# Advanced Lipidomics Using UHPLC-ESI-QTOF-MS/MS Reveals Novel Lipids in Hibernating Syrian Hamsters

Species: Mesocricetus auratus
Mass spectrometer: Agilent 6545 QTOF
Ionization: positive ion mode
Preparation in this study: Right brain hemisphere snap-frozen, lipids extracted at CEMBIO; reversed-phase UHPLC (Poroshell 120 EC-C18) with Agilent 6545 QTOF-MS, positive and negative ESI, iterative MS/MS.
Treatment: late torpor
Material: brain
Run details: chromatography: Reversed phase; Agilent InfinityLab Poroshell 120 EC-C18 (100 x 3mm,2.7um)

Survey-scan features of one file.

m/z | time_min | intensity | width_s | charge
408.331 | 1.74 | 8.6e2 | 5 | -
291.231 | 1.74 | 8.3e2 | 29 | -
410.328 | 1.74 | 7.4e2 | 9 | -
628.345 | 1.75 | 2.0e3 | 4 | -
720.444 | 1.75 | 1.8e3 | 6 | 1
682.427 | 1.75 | 1.3e3 | 6 | 1
441.788 | 1.75 | 8.4e2 | 6 | -
622.371 | 1.77 | 2.6e3 | 7 | -
694.427 | 1.77 | 2.6e3 | 7 | 1
325.275 | 1.77 | 1.8e3 | 6 | -
642.361 | 1.77 | 1.4e3 | 5 | -
328.285 | 1.77 | 1.2e3 | 4 | -
307.263 | 1.77 | 1.1e3 | 13 | -
367.269 | 1.77 | 7.9e2 | 42 | -
397.309 | 1.79 | 5.9e3 | 5 | -
398.313 | 1.79 | 5.0e3 | 211 | -
415.320 | 1.79 | 4.6e3 | 5 | 1
455.313 | 1.79 | 4.2e3 | 5 | -
638.402 | 1.79 | 3.7e3 | 5 | 1
710.424 | 1.79 | 2.4e3 | 6 | 1
383.328 | 1.79 | 2.2e3 | 11 | 1
468.309 | 1.79 | 1.9e3 | 4 | -
236.128 | 1.79 | 1.6e3 | 170 | -
696.408 | 1.79 | 1.6e3 | 8 | -
618.338 | 1.80 | 4.2e3 | 5 | 1
692.413 | 1.80 | 2.6e3 | 8 | 1
696.441 | 1.80 | 1.5e3 | 13 | -
400.302 | 1.80 | 1.0e3 | 9 | -
552.293 | 1.80 | 7.4e2 | 7 | -
654.408 | 1.82 | 2.5e3 | 4 | 1
325.236 | 1.82 | 2.3e3 | 18 | 1
722.457 | 1.82 | 1.6e3 | 6 | 1
771.393 | 1.82 | 1.4e3 | 6 | 1
678.398 | 1.82 | 1.4e3 | 9 | 1
342.300 | 1.82 | 9.8e2 | 12 | -
509.395 | 1.84 | 2.6e3 | 5 | 1
708.442 | 1.84 | 1.6e3 | 6 | 1
383.290 | 1.84 | 1.3e3 | 21 | -
450.357 | 1.84 | 1.0e3 | 5 | -
329.160 | 1.84 | 9.0e2 | 59 | -
379.283 | 1.84 | 8.9e2 | 16 | -
223.116 | 1.85 | 5.1e3 | 163 | -
473.324 | 1.85 | 3.7e3 | 6 | 1
387.322 | 1.85 | 2.2e3 | 12 | -
654.334 | 1.85 | 1.4e3 | 6 | -
267.232 | 1.87 | 5.8e3 | 18 | -
517.399 | 1.87 | 3.7e3 | 5 | 1
288.289 | 1.87 | 2.5e3 | 6 | -
441.333 | 1.87 | 1.8e3 | 13 | -
360.275 | 1.87 | 1.4e3 | 21 | -
342.265 | 1.87 | 7.5e2 | 37 | -
452.277 | 1.89 | 3.6e3 | 6 | 1
682.355 | 1.89 | 2.6e3 | 7 | 1
452.349 | 1.89 | 2.5e3 | 9 | -
413.337 | 1.89 | 1.3e3 | 11 | -
471.357 | 1.89 | 1.3e3 | 6 | -
286.232 | 1.89 | 1.2e3 | 202 | -
710.462 | 1.89 | 7.8e2 | 8 | -
400.343 | 1.90 | 2.2e3 | 9 | -
700.366 | 1.90 | 1.6e3 | 7 | 1
706.428 | 1.90 | 1.5e3 | 8 | 1
394.295 | 1.90 | 1.4e3 | 7 | -
298.274 | 1.90 | 1.2e3 | 6 | -
386.334 | 1.90 | 1.2e3 | 5 | -
674.399 | 1.90 | 9.4e2 | 5 | -
449.327 | 1.90 | 9.1e2 | 9 | -
364.251 | 1.92 | 4.9e3 | 4 | -
624.385 | 1.92 | 4.0e3 | 6 | 1
786.440 | 1.92 | 1.8e3 | 7 | 1
441.283 | 1.92 | 1.7e3 | 5 | -
648.386 | 1.92 | 8.9e2 | 8 | -
475.338 | 1.92 | 8.0e2 | 8 | -
503.383 | 1.94 | 2.1e3 | 5 | -
401.346 | 1.94 | 1.4e3 | 10 | -
592.324 | 1.94 | 9.7e2 | 5 | -
381.299 | 1.94 | 7.5e2 | 22 | -
722.387 | 1.95 | 1.3e3 | 8 | 1
516.306 | 1.95 | 9.9e2 | 7 | 1
644.354 | 1.95 | 9.6e2 | 5 | -
576.291 | 1.97 | 3.2e3 | 5 | -
590.307 | 1.97 | 1.7e3 | 5 | -
344.280 | 1.97 | 1.3e3 | 6 | -
384.296 | 1.97 | 1.3e3 | 46 | -
552.377 | 1.97 | 9.7e2 | 6 | -
620.255 | 1.97 | 8.2e2 | 4 | -
157.141 | 1.97 | 8.0e2 | 76 | -
462.342 | 1.97 | 7.8e2 | 4 | -
238.144 | 1.97 | 7.4e2 | 85 | -
650.401 | 1.99 | 2.2e3 | 8 | 1
612.350 | 1.99 | 1.2e3 | 5 | -
660.384 | 1.99 | 8.6e2 | 6 | -
346.297 | 1.99 | 8.0e2 | 21 | -
390.321 | 2.00 | 2.7e3 | 5 | -
373.296 | 2.00 | 2.1e3 | 6 | -
658.368 | 2.00 | 1.9e3 | 4 | 1
469.376 | 2.00 | 1.8e3 | 5 | -
415.352 | 2.00 | 1.6e3 | 9 | -
448.343 | 2.00 | 1.6e3 | 5 | -
411.319 | 2.00 | 1.5e3 | 7 | -
694.438 | 2.00 | 1.3e3 | 7 | 1
